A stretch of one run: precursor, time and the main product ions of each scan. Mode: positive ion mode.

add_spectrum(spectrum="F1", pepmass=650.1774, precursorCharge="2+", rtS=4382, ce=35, peaks=[(524.2428, 1000)])

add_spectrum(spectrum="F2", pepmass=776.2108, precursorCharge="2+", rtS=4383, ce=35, peaks=[(329.2426, 748), (366.2411, 394), (367.2453, 527), (440.2802, 217), (523.9355, 376), (585.2902, 280), (737.9395, 402), (741.3427, 267), (745.8605, 559), (757.4898, 739), (758.0999, 854), (767.8502, 368), (954.4724, 615), (1048.3065, 1000), (1049.4131, 223), (1070.0073, 216), (1105.3015, 611), (1333.2880, 280)])

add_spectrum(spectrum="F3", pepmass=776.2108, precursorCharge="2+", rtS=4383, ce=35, peaks=[(269.0357, 507), (430.2513, 271), (478.1290, 477), (506.9454, 469), (523.3710, 676), (524.5515, 532), (525.2183, 423), (709.9938, 294), (737.4398, 355), (738.7776, 437), (740.0979, 1000), (758.6039, 450), (759.3791, 935), (941.7109, 861), (943.5821, 609), (1048.7468, 523), (1105.0492, 296), (1105.6770, 590)])

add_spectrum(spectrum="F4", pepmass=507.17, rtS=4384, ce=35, peaks=[(249.0088, 162), (253.1579, 953), (254.0793, 820), (255.1311, 795), (271.1230, 141), (309.2118, 212), (314.3734, 148), (345.1923, 178), (350.1418, 131), (377.2851, 116), (380.7890, 206), (419.3763, 224), (435.7534, 134), (460.8751, 239), (465.6965, 244), (488.3916, 370), (489.2551, 1000), (490.3711, 277)])

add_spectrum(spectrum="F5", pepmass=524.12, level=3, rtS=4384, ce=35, peaks=[(398.1944, 1000)])

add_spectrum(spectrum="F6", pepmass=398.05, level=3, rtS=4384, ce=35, peaks=[(272.1017, 87), (280.6472, 45), (308.0401, 183), (325.9948, 185), (352.0434, 1000)])

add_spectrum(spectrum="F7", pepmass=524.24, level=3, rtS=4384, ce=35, peaks=[(398.2352, 1000)])

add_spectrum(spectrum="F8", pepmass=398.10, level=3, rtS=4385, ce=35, peaks=[(252.1989, 42), (253.1588, 41), (272.2040, 1000), (280.6615, 195), (289.2902, 45), (308.1838, 149), (326.0987, 131), (352.0772, 935)])

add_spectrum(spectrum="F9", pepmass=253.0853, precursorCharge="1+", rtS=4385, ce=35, peaks=[(128.9669, 43), (151.0201, 1000), (152.0091, 51), (197.0252, 59), (238.1078, 233)])

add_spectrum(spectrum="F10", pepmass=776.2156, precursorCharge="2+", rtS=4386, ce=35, peaks=[(343.7478, 90), (414.2631, 234), (477.3149, 105), (506.8887, 99), (524.3558, 57), (525.2010, 271), (545.7283, 162), (561.2736, 182), (590.6155, 210), (650.4741, 214), (713.0129, 107), (758.6358, 302), (759.3090, 1000), (760.5256, 192), (1209.9062, 159), (1300.5684, 70), (1461.3256, 131), (1467.0000, 127)])

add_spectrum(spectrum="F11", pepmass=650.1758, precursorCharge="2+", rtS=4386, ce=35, peaks=[(524.5223, 1000), (525.1865, 67)])

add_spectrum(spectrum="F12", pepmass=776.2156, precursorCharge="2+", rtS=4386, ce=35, peaks=[(293.4918, 197), (461.0783, 99), (506.9848, 242), (524.9562, 789), (525.6518, 263), (601.4544, 85), (606.6103, 82), (651.2258, 85), (663.6252, 110), (712.9478, 115), (731.2401, 197), (739.7003, 214), (745.7170, 436), (758.9922, 1000), (760.3362, 342), (847.2936, 104), (1304.2640, 99), (1514.5514, 65)])

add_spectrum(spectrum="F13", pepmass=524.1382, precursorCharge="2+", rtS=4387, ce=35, peaks=[(398.3562, 1000)])

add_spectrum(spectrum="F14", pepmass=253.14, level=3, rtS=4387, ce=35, peaks=[(111.8109, 1000)])

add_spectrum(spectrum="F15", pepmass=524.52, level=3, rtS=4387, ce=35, peaks=[(398.4272, 1000)])

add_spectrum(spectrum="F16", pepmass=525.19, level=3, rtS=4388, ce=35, peaks=[(398.5502, 1000), (399.3409, 96)])

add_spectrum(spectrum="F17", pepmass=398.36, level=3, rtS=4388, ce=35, peaks=[(253.1874, 43), (272.0803, 1000), (272.6885, 335), (280.7989, 437), (281.4514, 173)])

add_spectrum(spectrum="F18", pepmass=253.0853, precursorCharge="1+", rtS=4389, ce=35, peaks=[(128.8936, 88), (151.0275, 1000), (169.1601, 94), (178.9215, 55), (184.9403, 61), (197.0923, 67), (211.1467, 151), (225.0991, 98), (238.2125, 226), (239.0760, 44)])

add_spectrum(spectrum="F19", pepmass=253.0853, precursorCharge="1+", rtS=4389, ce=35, peaks=[(129.0708, 74), (150.9849, 1000), (152.0134, 153), (197.1201, 95), (225.1990, 116), (226.0319, 46), (238.0970, 193), (239.1243, 85)])

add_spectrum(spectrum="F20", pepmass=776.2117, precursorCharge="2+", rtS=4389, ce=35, peaks=[(252.9113, 288), (506.7763, 957), (587.5969, 1000), (759.8946, 880), (765.3405, 240)])

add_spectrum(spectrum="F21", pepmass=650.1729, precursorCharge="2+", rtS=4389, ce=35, peaks=[(524.3538, 1000)])

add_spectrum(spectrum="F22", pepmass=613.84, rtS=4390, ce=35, peaks=[(315.0080, 156), (333.0096, 96), (342.1404, 103), (343.2197, 100), (344.3809, 105), (361.1359, 1000), (378.3602, 108), (401.9560, 88), (487.0426, 112), (487.6972, 155), (491.5939, 81), (515.5586, 76), (567.2438, 441), (568.0529, 108), (569.1797, 117), (570.4095, 100), (595.2480, 395), (596.0919, 391)])

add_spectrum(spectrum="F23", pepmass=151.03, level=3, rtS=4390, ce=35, peaks=[(106.7154, 1000), (122.9830, 1000)])

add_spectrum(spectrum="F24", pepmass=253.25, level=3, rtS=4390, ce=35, peaks=[(182.2142, 1000)])

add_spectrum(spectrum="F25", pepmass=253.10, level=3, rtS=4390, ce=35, peaks=[(105.0187, 54), (128.8436, 88), (137.0282, 52), (151.0450, 1000), (185.0876, 47), (197.0485, 45), (238.1212, 229), (239.3854, 70)])

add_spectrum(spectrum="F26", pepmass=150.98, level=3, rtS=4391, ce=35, peaks=[(79.0735, 424), (106.9334, 495), (123.0328, 314), (124.8580, 917), (133.0492, 1000)])

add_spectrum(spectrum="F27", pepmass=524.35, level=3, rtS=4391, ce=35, peaks=[(398.4799, 1000)])

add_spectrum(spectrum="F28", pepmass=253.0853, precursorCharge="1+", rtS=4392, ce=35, peaks=[(128.9753, 65), (150.9351, 1000), (166.8706, 97), (179.1904, 49), (198.1353, 49), (225.1766, 130), (238.1999, 257), (239.1464, 81)])

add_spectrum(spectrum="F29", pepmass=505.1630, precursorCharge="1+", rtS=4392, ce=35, peaks=[(253.1076, 1000)])

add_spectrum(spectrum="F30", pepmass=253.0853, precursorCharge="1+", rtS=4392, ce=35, peaks=[(129.0499, 93), (150.9928, 1000), (152.0277, 156), (178.9419, 42), (197.1239, 70), (225.1684, 84), (238.1482, 189), (239.0870, 77)])

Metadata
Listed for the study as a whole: food metagenome, blank sample
Mass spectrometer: LTQ-FT (Thermo Fisher Scientific)
Run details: organism: food metagenome; food: Yogurt
Title: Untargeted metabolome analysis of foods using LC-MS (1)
